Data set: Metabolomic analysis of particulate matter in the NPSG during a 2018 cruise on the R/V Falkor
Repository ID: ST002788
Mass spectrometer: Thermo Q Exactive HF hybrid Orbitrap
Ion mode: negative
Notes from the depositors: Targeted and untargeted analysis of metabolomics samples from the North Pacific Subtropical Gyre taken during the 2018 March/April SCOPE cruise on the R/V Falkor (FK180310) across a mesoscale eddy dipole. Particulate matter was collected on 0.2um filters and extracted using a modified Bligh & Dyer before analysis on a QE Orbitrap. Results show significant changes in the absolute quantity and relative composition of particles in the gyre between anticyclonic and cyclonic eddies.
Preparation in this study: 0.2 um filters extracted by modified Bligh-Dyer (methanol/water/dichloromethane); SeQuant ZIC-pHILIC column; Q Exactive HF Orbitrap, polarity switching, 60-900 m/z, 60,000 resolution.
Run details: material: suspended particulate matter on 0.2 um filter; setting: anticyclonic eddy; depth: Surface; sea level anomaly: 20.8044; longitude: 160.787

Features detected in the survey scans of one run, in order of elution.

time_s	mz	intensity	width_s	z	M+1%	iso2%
1097	193.073	1.2e5	5	-	-	-
1097	135.030	1.2e5	22	-	-	-
1098	116.019	1.0e5	19	-	-	-
1100	165.077	1.1e5	18	-	-	-
1101	104.985	1.1e5	8	-	-	-
1101	128.034	9.5e4	13	-	-	-
1104	60.869	5.9e5	6	-	-	-
1104	95.979	9.2e4	6	-	-	-
1105	136.939	6.7e5	6	-	-	-
1105	118.941	5.3e5	8	-	-	-
1105	180.958	5.1e5	5	-	-	-
1105	80.011	3.7e5	7	-	-	-
1105	142.962	2.2e5	14	-	-	-
1105	249.970	2.1e5	54	-	-	-
1105	348.870	2.0e5	15	-	-	-
1105	160.978	1.7e5	31	-	-	-
1105	72.992	1.4e5	16	-	-	-
1105	219.088	1.2e5	8	-	-	-
1105	112.998	1.1e5	18	-	-	-
1105	198.955	1.1e5	21	-	-	-
1105	188.954	1.1e5	5	-	-	-
1105	63.999	1.0e5	9	-	-	-
1105	166.054	1.0e5	10	-	-	-
1105	115.003	1.0e5	10	-	-	-
1106	61.009	2.1e5	29	-	-	-
1107	66.009	6.7e5	4	-	-	-
1107	69.008	2.3e5	12	-	-	-
1107	94.004	2.0e5	14	-	-	-
1107	134.071	1.7e5	9	-	-	-
1107	123.019	1.7e5	36	-	-	-
1107	138.030	1.3e5	14	-	-	-
1107	110.024	1.3e5	13	-	-	-
1107	147.030	1.2e5	9	-	-	-
1107	67.029	1.1e5	15	-	-	-
1108	60.869	5.3e5	7	-	-	-
1108	61.009	2.1e5	44	-	-	-
1108	125.899	1.2e5	41	-	-	-
1109	116.933	1.2e5	42	-	-	-
1109	89.013	1.0e5	7	-	-	-
1111	134.960	1.1e5	28	-	-	-
1112	259.119	1.4e5	11	-	-	-
1112	158.035	8.9e4	8	-	-	-
1113	117.055	9.1e4	8	-	-	-
1114	107.024	6.1e5	4	-	-	-
1114	206.952	2.8e5	107	-	-	-
1114	146.035	2.4e5	7	-	-	-
1114	116.024	1.7e5	11	-	-	-
1114	185.082	1.7e5	43	-	-	-
1114	108.056	1.5e5	16	-	-	-
1114	272.924	1.3e5	16	-	-	-
1114	129.018	1.1e5	23	-	-	-
1114	98.035	1.1e5	5	-	-	-
1115	84.008	1.8e5	42	-	-	-
1115	176.046	8.7e4	11	-	-	-
1116	61.001	6.7e5	11	-	-	-
1116	95.979	1.0e5	11	-	-	-
1116	114.985	9.5e4	20	-	-	-
1117	103.039	1.1e5	35	-	-	-
1118	60.016	1.0e5	8	-	-	-
1119	60.967	5.2e5	15	-	-	-
1119	61.017	4.0e5	15	-	-	-
1121	174.974	9.5e4	9	-	-	-
1121	166.054	8.5e4	12	-	-	-
1122	166.061	1.8e5	59	-	-	-
1122	72.992	1.2e5	11	-	-	-
1123	98.024	3.6e5	8	-	-	-
1123	202.073	2.2e5	6	-	-	-
1123	140.045	1.9e5	14	-	-	-
1123	150.030	1.9e5	8	-	-	-
1123	133.059	1.3e5	14	-	-	-
1123	138.030	1.3e5	12	-	-	-
1123	84.019	1.2e5	7	-	-	-
1123	76.987	1.1e5	9	-	-	-
1123	191.093	8.8e4	5	-	-	-
1124	67.029	1.6e5	7	-	-	-
1124	94.913	8.8e4	13	-	-	-
1125	60.974	1.7e5	48	-	-	-
1126	60.957	2.3e5	11	-	-	-
1126	256.947	1.4e5	57	-	-	-
1126	83.993	1.1e5	32	-	-	-
1127	133.984	5.6e5	43	-	-	-
1127	158.007	1.4e5	41	-	-	-
1128	76.003	1.3e5	8	-	-	-
1129	191.057	1.3e5	53	-	-	-
1129	134.071	1.2e5	15	-	-	-
1129	214.933	1.2e5	14	-	-	-
1130	289.129	1.0e5	9	-	-	-
1131	164.939	8.7e4	24	-	-	-
1133	61.002	6.7e5	8	-	-	-
1133	238.948	1.3e5	24	-	-	-
1133	134.960	1.0e5	11	-	-	-
1135	61.008	2.1e5	13	-	-	-
1135	259.119	1.1e5	25	-	-	-
1135	115.003	9.8e4	7	-	-	-
1136	60.869	5.1e5	5	-	-	-
1136	60.974	1.4e5	7	-	-	-
1136	151.050	9.8e4	16	-	-	-
1137	183.067	1.3e5	12	-	-	-
1137	96.911	1.1e5	10	-	-	-
1138	61.027	3.0e5	56	-	-	-
1138	150.030	2.1e5	18	-	-	-
1138	227.322	1.8e5	23	-	-	-
1138	94.029	1.6e5	5	-	-	-
1138	123.019	1.5e5	12	-	-	-
1138	213.089	1.4e5	7	-	-	-
1138	158.046	1.3e5	10	-	-	-
1138	174.067	1.2e5	19	-	-	-
1139	66.009	5.8e5	5	-	-	-
1139	65.997	5.4e5	9	-	-	-
1139	110.035	4.7e5	5	-	-	-
1139	108.019	4.4e5	8	-	-	-
1139	67.029	2.6e5	5	-	-	-
1139	114.019	2.4e5	13	-	-	-
1139	198.078	2.0e5	17	-	-	-
1139	84.019	1.6e5	10	-	-	-
1139	193.073	1.5e5	9	-	-	-
1139	140.046	1.5e5	13	-	-	-
1139	134.071	1.5e5	13	-	-	-
1139	178.062	1.4e5	19	-	-	-
1139	128.034	1.3e5	25	-	-	-
1139	108.056	1.2e5	7	-	-	-
1139	184.062	1.1e5	10	-	-	-
1140	60.957	2.4e5	13	-	-	-
1140	155.071	9.6e4	13	-	-	-
1141	89.013	2.2e5	7	-	-	-
1141	228.089	9.5e4	9	-	-	-
1142	60.967	3.3e5	21	-	-	-
1143	60.869	4.7e5	7	-	-	-
1143	210.078	1.5e5	8	-	-	-
1143	147.030	8.9e4	18	-	-	-
1144	114.985	1.3e5	7	-	-	-
1144	72.008	1.2e5	35	-	-	-
1145	104.985	9.8e4	14	-	-	-
1147	213.149	9.3e4	10	-	-	-
1148	60.974	1.4e5	27	-	-	-
1148	134.960	1.3e5	5	-	-	-
1148	155.999	1.0e5	26	-	-	-
1148	113.060	8.7e4	4	-	-	-
1149	61.002	5.9e5	7	-	-	-
1149	96.056	1.4e5	34	-	-	-
1149	188.057	1.3e5	11	-	-	-
1149	103.039	1.3e5	38	-	-	-
1149	135.982	1.2e5	16	-	-	-
1150	100.039	1.4e5	24	-	-	-
1151	135.944	4.6e5	26	-	-	-
1151	227.325	1.9e5	50	-	-	-
1151	137.940	1.7e5	23	-	-	-
1151	72.008	1.5e5	36	-	-	-
1151	116.019	1.2e5	5	-	-	-
1154	256.947	1.3e5	26	-	-	-
1155	61.027	2.2e5	21	-	-	-
1155	61.007	1.6e5	54	-	-	-
1155	134.960	1.2e5	4	-	-	-
1155	226.054	1.2e5	9	-	-	-
1156	160.978	1.2e5	25	-	-	-
1156	63.999	1.1e5	11	-	-	-
1157	277.129	1.2e5	31	-	-	-
1157	164.939	9.1e4	6	-	-	-
1158	61.010	1.5e5	20	-	-	-
1158	184.937	1.4e5	18	-	-	-
1158	191.093	1.0e5	5	-	-	-
1158	156.939	9.8e4	8	-	-	-
1159	115.075	3.6e5	82	-	-	-
1159	348.870	1.3e5	31	-	-	-
1159	94.956	1.2e5	32	-	-	-
1160	172.062	2.5e5	28	-	-	-
1160	94.029	1.9e5	16	-	-	-
1160	146.054	9.9e4	5	-	-	-
1161	99.019	3.9e5	6	-	-	-
1161	186.078	3.6e5	18	-	-	-
1161	69.008	2.9e5	9	-	-	-
1161	161.046	2.7e5	14	-	-	-
1161	138.030	2.1e5	9	-	-	-
1161	84.019	1.8e5	5	-	-	-
1161	133.059	1.7e5	20	-	-	-
1161	215.092	1.6e5	37	-	-	-
1161	179.057	1.3e5	10	-	-	-
1161	162.030	1.2e5	13	-	-	-
1161	174.078	1.2e5	5	-	-	-
1161	162.078	1.1e5	11	-	-	-
1162	60.957	2.4e5	20	-	-	-
1162	289.130	1.2e5	16	-	-	-
1163	61.002	2.6e5	6	-	-	-
1163	60.974	2.1e5	11	-	-	-
1163	125.899	1.5e5	35	-	-	-
1163	60.979	1.3e5	9	-	-	-
1163	117.003	1.1e5	6	-	-	-
1163	226.054	8.5e4	5	-	-	-
1164	128.034	1.6e5	25	-	-	-
1164	94.992	1.6e5	121	-	-	-
1164	108.936	9.3e4	11	-	-	-
1165	71.013	1.3e5	10	-	-	-
1165	129.018	1.1e5	31	-	-	-
1165	95.979	9.9e4	12	-	-	-
1167	173.977	1.3e5	27	-	-	-
1167	112.998	9.8e4	16	-	-	-
1167	200.057	9.7e4	13	-	-	-
1167	116.019	9.4e4	12	-	-	-
1168	176.046	1.5e5	7	-	-	-
1168	188.057	1.5e5	14	-	-	-
1168	104.024	1.4e5	13	-	-	-
1168	61.009	1.4e5	24	-	-	-
1168	174.067	1.2e5	17	-	-	-
1168	147.030	1.2e5	12	-	-	-
1169	102.988	4.9e5	95	-	-	-
1169	150.066	4.8e5	15	-	-	-
1169	72.992	1.3e5	30	-	-	-
1169	83.993	1.1e5	23	-	-	-
1169	157.051	7.0e5	16	-	-	-
1169	95.024	6.7e5	5	-	-	-
1169	159.067	6.2e5	25	-	-	-
1169	108.019	6.0e5	5	-	-	-
1169	133.051	6.0e5	15	-	-	-
1169	82.040	6.0e5	5	-	-	-
1169	110.035	5.5e5	5	-	-	-
1169	123.055	5.2e5	6	-	-	-
1169	125.035	5.1e5	5	-	-	-
1169	86.024	5.0e5	50	-	-	-
1169	121.040	4.3e5	6	-	-	-
1169	138.066	3.8e5	5	-	-	-
1169	189.078	3.7e5	25	-	-	-
1169	119.024	3.7e5	18	-	-	-
1169	173.046	3.6e5	19	-	-	-
1169	123.019	3.3e5	17	-	-	-
1169	152.046	3.3e5	6	-	-	-
1169	111.019	3.3e5	13	-	-	-
1169	187.062	3.3e5	11	-	-	-
1169	113.034	3.2e5	5	-	-	-
1169	140.046	3.0e5	5	-	-	-
1169	144.056	3.0e5	18	-	-	-
1169	160.051	3.0e5	13	-	-	-
1169	120.019	2.9e5	5	-	-	-
1169	96.008	2.9e5	6	-	-	-
1169	190.073	2.9e5	9	-	-	-
1169	164.046	2.8e5	7	-	-	-
1169	166.061	2.7e5	5	-	-	-
1169	139.050	2.6e5	8	-	-	-
1169	138.030	2.5e5	4	-	-	-
1169	173.082	2.3e5	12	-	-	-
1169	134.071	2.3e5	16	-	-	-
1169	191.057	2.3e5	8	-	-	-
1169	216.089	2.2e5	22	-	-	-
1169	178.061	2.2e5	8	-	-	-
1169	98.035	2.1e5	13	-	-	-
1169	94.004	2.1e5	8	-	-	-
1169	193.073	2.0e5	5	-	-	-
1169	67.029	2.0e5	19	-	-	-
1169	135.055	2.0e5	13	-	-	-
1169	135.030	1.9e5	11	-	-	-
1169	160.062	1.8e5	12	-	-	-
1169	127.050	1.7e5	35	-	-	-
1169	179.057	1.7e5	8	-	-	-
1169	112.039	1.5e5	19	-	-	-
1169	203.093	1.5e5	46	-	-	-
1169	110.024	1.5e5	15	-	-	-
1169	210.078	1.4e5	16	-	-	-
1169	149.035	1.4e5	5	-	-	-
1169	228.089	1.2e5	12	-	-	-
1169	183.067	1.2e5	13	-	-	-
1169	137.046	1.2e5	14	-	-	-
1169	156.056	1.1e5	7	-	-	-
1169	142.040	1.0e5	6	-	-	-
1169	348.870	8.5e4	5	-	-	-
1170	198.956	1.5e5	45	-	-	-
1171	184.007	1.2e5	6	-	-	-
1171	187.097	1.1e5	7	-	-	-
1172	60.869	6.0e5	8	-	-	-
1172	249.970	1.3e5	45	-	-	-
1173	174.974	1.4e5	42	-	-	-
1173	103.039	1.3e5	6	-	-	-
1174	142.962	4.8e5	23	-	-	-
1174	188.954	2.3e5	16	-	-	-
1174	240.946	1.1e5	11	-	-	-
1175	172.976	4.5e5	31	-	-	-
1175	214.933	1.6e5	22	-	-	-
1175	60.979	1.3e5	12	-	-	-
1176	129.018	1.1e5	4	-	-	-
1176	264.928	9.5e4	11	-	-	-
1177	89.023	1.8e5	39	-	-	-
1177	112.998	1.2e5	7	-	-	-
1178	61.017	4.9e5	14	-	-	-
1178	93.008	4.2e5	6	-	-	-
1178	90.009	4.0e5	7	-	-	-
1179	238.948	3.7e5	22	-	-	-
1179	304.921	2.8e5	12	-	-	-
1179	280.906	2.2e5	16	-	-	-
1179	87.019	1.2e5	23	-	-	-
1179	116.933	1.0e5	22	-	-	-
1179	259.119	8.5e4	10	-	-	-
1179	60.982	6.1e5	5	-	-	-
1179	114.985	5.3e5	19	-	-	-
1179	300.894	1.5e5	10	-	-	-
1179	370.893	1.4e5	13	-	-	-
1179	239.949	1.4e5	10	-	-	-
1180	87.008	4.5e5	186	-	-	-
1180	239.923	2.8e5	18	-	-	-
1180	206.937	2.8e5	26	-	-	-
1180	185.971	9.4e4	6	-	-	-
1181	74.961	6.2e5	51	-	-	-
1181	146.035	2.6e5	13	-	-	-
1181	399.370	1.3e5	8	-	-	-
1181	97.065	9.5e4	14	-	-	-
1182	259.920	2.8e5	15	-	-	-
1182	227.320	2.4e5	23	-	-	-
1182	158.007	2.0e5	14	-	-	-
1182	158.975	1.5e5	16	-	-	-
1182	184.062	1.3e5	9	-	-	-
1183	140.933	2.9e5	23	-	-	-
1183	61.010	1.4e5	14	-	-	-
1184	198.924	1.7e5	14	-	-	-
1184	304.889	1.1e5	5	-	-	-
1185	353.896	3.7e5	44	-	-	-
1185	292.906	3.1e5	30	-	-	-
1185	76.958	2.9e5	44	-	-	-
1185	247.912	1.9e5	20	-	-	-
1185	112.039	1.2e5	4	-	-	-
1185	100.039	1.2e5	4	-	-	-
1186	274.926	1.5e5	5	-	-	-
1186	227.916	1.3e5	11	-	-	-
1186	459.842	1.1e5	4	-	-	-
1187	182.923	4.4e5	43	-	-	-
1187	61.027	2.8e5	41	-	-	-
1187	248.927	6.7e5	29	-	-	-
1187	345.888	4.4e5	15	-	-	-
1187	313.903	4.1e5	18	-	-	-
1187	398.870	3.5e5	9	-	-	-
1187	353.877	2.0e5	13	-	-	-
1187	492.827	1.4e5	13	-	-	-
1187	248.934	1.3e5	12	-	-	-
1187	125.899	1.2e5	13	-	-	-
1188	258.909	3.7e5	7	-	-	-
1188	196.935	3.5e5	34	-	-	-
1188	208.953	3.4e5	45	-	-	-
1188	288.920	2.8e5	49	-	-	-
1188	386.862	2.2e5	14	-	-	-
1189	333.880	1.5e5	13	-	-	-
1190	431.855	1.9e5	15	-	-	-
1190	313.918	1.1e5	6	-	-	-
1191	251.919	3.5e5	13	-	-	-
1191	504.834	3.3e5	32	-	-	-
1191	380.890	2.7e5	34	-	-	-
1191	379.875	2.1e5	39	-	-	-
1191	60.974	1.6e5	17	-	-	-
1192	247.931	5.8e5	43	-	-	-
1193	434.843	5.3e5	65	-	-	-
1193	101.023	2.6e5	22	-	-	-
1193	178.061	1.9e5	7	-	-	-
1194	419.868	4.4e5	38	-	-	-
1194	288.887	3.8e5	64	-	-	-
1194	380.871	1.6e5	14	-	-	-
1194	61.004	1.5e5	13	-	-	-
1195	354.892	4.5e5	29	-	-	-
1195	485.838	2.5e5	18	-	-	-
1195	60.980	1.7e5	13	-	-	-
1196	451.852	3.3e5	25	-	-	-
1196	220.950	2.6e5	41	-	-	-
1196	557.816	1.5e5	17	-	-	-
1197	463.849	4.9e5	25	-	-	-
1197	568.834	4.2e5	12	-	-	-
1197	537.822	2.8e5	7	-	-	-
1197	274.926	2.0e5	8	-	-	-
1197	337.888	6.5e5	52	-	-	-
1197	304.902	4.4e5	72	-	-	-
1197	325.891	2.3e5	20	-	-	-
1197	101.034	2.0e5	96	-	-	-
1197	85.028	1.7e5	41	-	-	-
1197	102.989	1.6e5	19	-	-	-
1197	591.805	1.4e5	9	-	-	-
1198	410.867	6.0e5	45	-	-	-
1198	99.044	1.8e5	13	-	-	-
1198	60.016	1.3e5	12	-	-	-
1198	81.014	1.3e5	5	-	-	-
1199	61.016	5.6e5	8	-	-	-
1199	525.832	2.5e5	22	-	-	-
1199	177.077	2.5e5	11	-	-	-
1199	459.841	1.8e5	10	-	-	-
1199	108.055	1.3e5	10	-	-	-
1199	108.005	1.3e5	10	-	-	-
1200	121.040	5.3e5	37	-	-	-
1200	125.034	5.3e5	8	-	-	-
1200	590.804	4.9e5	17	-	-	-
1200	97.039	4.5e5	21	-	-	-
1200	96.008	3.6e5	7	-	-	-
1200	137.035	3.5e5	28	-	-	-
1200	69.008	3.3e5	13	-	-	-
1200	314.917	2.9e5	75	-	-	-
1200	96.056	2.4e5	12	-	-	-
1200	150.030	2.3e5	22	-	-	-
1200	135.030	2.0e5	13	-	-	-
1200	110.043	1.9e5	22	-	-	-
1200	606.780	1.8e5	12	-	-	-
1200	356.873	1.6e5	6	-	-	-
1200	78.918	1.6e5	14	-	-	-
1201	390.870	5.2e5	29	-	-	-
1201	287.923	2.6e5	38	-	-	-
1202	82.974	1.7e5	23	-	-	-
1202	60.974	1.6e5	20	-	-	-
1202	157.015	1.5e5	6	-	-	-
1203	251.421	3.4e5	38	-	-	-
1203	60.957	3.1e5	23	-	-	-
